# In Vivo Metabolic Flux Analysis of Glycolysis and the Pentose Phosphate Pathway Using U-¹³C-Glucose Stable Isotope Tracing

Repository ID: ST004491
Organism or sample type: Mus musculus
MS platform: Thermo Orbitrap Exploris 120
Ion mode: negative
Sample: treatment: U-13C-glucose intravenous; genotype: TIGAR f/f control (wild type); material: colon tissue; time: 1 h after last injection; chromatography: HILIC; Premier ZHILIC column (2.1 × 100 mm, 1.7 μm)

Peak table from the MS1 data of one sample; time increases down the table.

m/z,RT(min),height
246.9551,5.56,2.6e5
88.0404,5.57,2.2e5
249.0476,5.57,4.0e5
246.0376,5.57,3.7e5
245.0345,5.57,2.4e5
325.0306,5.57,2.1e5
244.0309,5.58,4.4e5
117.9287,5.58,4.3e5
176.8953,5.58,2.8e5
115.0037,5.58,9.5e5
195.9058,5.58,9.2e5
272.8832,5.58,7.4e5
192.9114,5.58,3.4e5
229.0830,5.58,2.9e5
236.9528,5.58,2.7e5
201.0255,5.58,2.4e5
87.0087,5.59,4.8e5
193.0264,5.59,4.7e5
282.0289,5.59,2.7e5
216.8538,5.59,1.9e5
342.9527,5.59,1.1e6
172.9547,5.59,9.7e5
112.0517,5.59,7.0e5
144.9235,5.59,5.1e5
100.9336,5.59,3.8e5
362.9864,5.59,3.0e5
200.9497,5.59,2.3e5
207.0146,5.60,1.4e6
328.9372,5.60,9.3e5
198.9178,5.60,7.8e5
274.8722,5.60,7.5e5
296.8202,5.60,5.7e5
422.0261,5.60,5.5e5
179.8844,5.60,4.0e5
336.8875,5.60,3.8e5
328.0345,5.60,3.5e5
434.8642,5.60,3.5e5
450.8381,5.60,3.4e5
479.9486,5.60,3.1e5
425.0381,5.60,2.8e5
540.0539,5.60,2.7e5
352.8611,5.60,2.5e5
803.0132,5.60,2.5e5
407.0275,5.60,2.1e5
460.9633,5.60,2.1e5
705.0359,5.60,2.0e5
318.8769,5.60,1.7e5
229.0119,5.60,9.6e5
341.0044,5.60,7.7e5
198.8932,5.60,6.6e5
232.9024,5.60,5.0e5
202.9690,5.60,3.0e5
105.0193,5.60,2.7e5
538.0473,5.60,2.6e5
532.8410,5.60,2.1e5
312.9775,5.60,2.0e5
548.8158,5.60,1.8e5
240.9927,5.60,1.7e5
314.9054,5.61,1.4e6
216.9284,5.61,1.4e6
152.9864,5.61,8.8e5
330.8793,5.61,5.8e5
462.9271,5.61,4.5e5
428.8562,5.61,2.4e5
534.8048,5.61,2.0e5
487.1001,5.61,1.0e6
683.0538,5.61,8.0e5
436.8278,5.61,4.9e5
412.8822,5.61,4.6e5
781.0307,5.61,4.5e5
547.1213,5.61,3.3e5
448.9113,5.61,2.1e5
902.9522,5.61,1.9e5
252.9211,5.61,1.8e5
334.8797,5.62,1.5e6
390.9003,5.62,1.0e6
298.8584,5.62,5.7e5
488.8773,5.62,5.0e5
610.7997,5.62,4.3e5
260.9391,5.62,3.8e5
398.8861,5.62,3.1e5
879.0071,5.62,2.4e5
732.7224,5.62,2.3e5
412.8697,5.62,2.1e5
634.7451,5.62,1.9e5
684.8309,5.62,1.8e5
376.9264,5.62,1.7e5
174.9469,5.62,5.2e5
254.9133,5.62,3.5e5
326.9888,5.62,2.5e5
428.8473,5.62,2.3e5
586.8541,5.62,2.2e5
229.0119,5.63,1.5e6
80.9633,5.63,2.4e5
232.0219,5.63,1.9e5
554.7791,5.63,1.8e5
236.9027,5.63,1.1e6
203.0866,5.63,9.7e5
201.0710,5.63,5.9e5
645.9213,5.63,4.0e5
743.8982,5.63,3.4e5
547.9446,5.63,1.9e5
290.9677,5.63,1.7e5
616.1499,5.64,1.0e6
615.1465,5.64,7.8e5
290.0882,5.64,7.5e5
291.0916,5.64,3.8e5
322.0446,5.64,3.7e5
523.9991,5.64,1.5e6
134.0176,5.64,1.4e6
391.0751,5.64,7.7e5
619.1600,5.64,5.9e5
265.1479,5.64,4.9e5
373.0644,5.64,4.4e5
394.0851,5.64,3.9e5
393.0819,5.64,3.8e5
293.0983,5.64,3.2e5
292.0949,5.64,2.8e5
719.9526,5.64,2.3e5
376.0746,5.64,2.1e5
370.0544,5.65,1.1e6
431.0388,5.65,4.4e5
392.0786,5.65,4.2e5
618.1565,5.65,4.1e5
408.0115,5.65,2.3e5
94.7841,5.65,1.7e5
106.5063,5.65,1.7e5
621.9758,5.65,6.0e5
561.9551,5.65,5.8e5
430.0356,5.65,4.8e5
875.0337,5.65,3.9e5
374.0680,5.65,1.9e5
643.9582,5.66,9.9e5
134.0472,5.66,6.4e5
448.0040,5.66,3.6e5
659.9323,5.66,3.2e5
525.9477,5.66,2.8e5
231.0275,5.66,2.3e5
89.0244,5.66,1.2e6
135.0210,5.66,9.5e5
505.9784,5.66,3.2e5
136.0243,5.66,2.6e5
741.9351,5.66,2.3e5
179.8845,5.67,4.1e5
755.0744,5.67,2.4e5
194.9004,5.67,1.2e6
210.0285,5.67,6.0e5
296.8201,5.67,3.8e5
150.9707,5.67,2.3e5
279.5665,5.67,2.3e5
563.0320,5.67,3.1e5
685.0064,5.67,2.6e5
88.0404,5.67,2.5e5
637.0578,5.68,6.5e5
659.0398,5.68,3.0e5
323.0286,5.68,4.8e5
664.9732,5.68,2.2e5
308.0055,5.69,9.9e5
165.0405,5.69,7.0e5
452.0477,5.69,4.0e5
848.0936,5.69,2.0e5
535.0373,5.69,1.6e6
519.0412,5.69,1.2e6
632.1000,5.69,7.3e5
289.9949,5.69,7.0e5
730.0770,5.69,6.3e5
134.0472,5.69,6.2e5
192.0180,5.69,5.9e5
340.9370,5.69,5.0e5
617.0183,5.69,2.9e5
639.0003,5.69,2.8e5
501.0307,5.69,2.6e5
296.8948,5.69,2.6e5
120.9809,5.69,2.5e5
843.1355,5.69,2.2e5
71.0139,5.70,1.1e6
541.0234,5.70,4.1e5
405.9823,5.70,3.9e5
828.0543,5.70,2.3e5
752.0598,5.70,2.2e5
387.9717,5.70,1.8e5
654.0822,5.70,1.7e5
116.0071,5.70,8.3e5
409.0431,5.70,5.5e5
117.0104,5.70,3.4e5
399.0462,5.70,1.8e5
268.9160,5.70,1.8e5
427.9642,5.71,3.4e5
274.8722,5.71,3.4e5
329.9874,5.71,3.2e5
298.0239,5.71,1.9e5
391.0327,5.71,1.9e5
443.9383,5.71,1.7e5
358.9476,5.71,8.7e5
112.0517,5.71,7.0e5
262.0325,5.71,5.9e5
361.9578,5.71,3.0e5
200.9863,5.71,2.8e5
113.0153,5.71,1.8e5
356.9993,5.71,1.8e5
